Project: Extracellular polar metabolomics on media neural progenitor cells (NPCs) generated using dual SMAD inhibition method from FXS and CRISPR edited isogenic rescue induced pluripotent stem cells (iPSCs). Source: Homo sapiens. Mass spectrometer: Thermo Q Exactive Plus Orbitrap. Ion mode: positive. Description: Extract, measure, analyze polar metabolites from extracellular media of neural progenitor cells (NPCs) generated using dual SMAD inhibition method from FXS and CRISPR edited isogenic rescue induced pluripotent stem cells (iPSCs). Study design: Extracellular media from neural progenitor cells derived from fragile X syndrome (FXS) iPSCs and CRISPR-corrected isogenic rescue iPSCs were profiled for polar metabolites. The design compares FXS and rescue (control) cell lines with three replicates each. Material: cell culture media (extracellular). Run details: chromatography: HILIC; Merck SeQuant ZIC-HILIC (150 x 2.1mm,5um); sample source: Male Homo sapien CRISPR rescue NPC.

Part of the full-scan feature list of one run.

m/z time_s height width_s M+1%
217.129 598 3.4e5 13 -
104.092 598 3.4e5 10 -
104.141 598 3.3e5 11 -
136.097 598 8.4e4 96 -
218.936 598 5.5e4 31 -
359.153 599 2.4e5 14 -
265.123 599 1.5e5 6 -
381.135 599 9.4e4 13 -
175.119 601 2.7e5 16 -
293.182 601 1.7e5 9 -
173.140 601 1.7e5 13 -
247.176 601 8.9e4 23 -
239.160 601 6.7e4 17 -
417.376 601 5.3e4 24 -
104.074 602 2.0e5 11 -
353.129 602 1.1e5 11 -
71.069 602 4.8e4 27 -
331.147 603 4.2e5 14 15
161.096 603 7.4e4 253 -
185.165 603 7.3e4 117 -
89.073 603 6.9e4 43 -
148.087 603 6.7e4 19 -
156.138 603 6.6e4 98 -
221.017 603 4.5e4 16 -
163.098 605 3.4e5 30 -
265.125 605 2.9e5 29 -
178.118 605 6.5e4 13 -
97.040 605 4.7e4 10 -
140.959 605 4.5e4 20 -
142.142 606 7.6e4 14 -
149.023 608 2.9e5 274 -
122.067 608 1.4e5 7 -
273.144 608 8.4e4 13 -
155.092 608 5.4e4 13 -
172.112 608 5.4e4 21 -
126.037 609 9.3e4 26 -
182.081 609 4.6e4 7 -
147.092 611 1.0e5 32 -
118.090 611 9.5e4 17 -
195.160 611 8.1e4 16 -
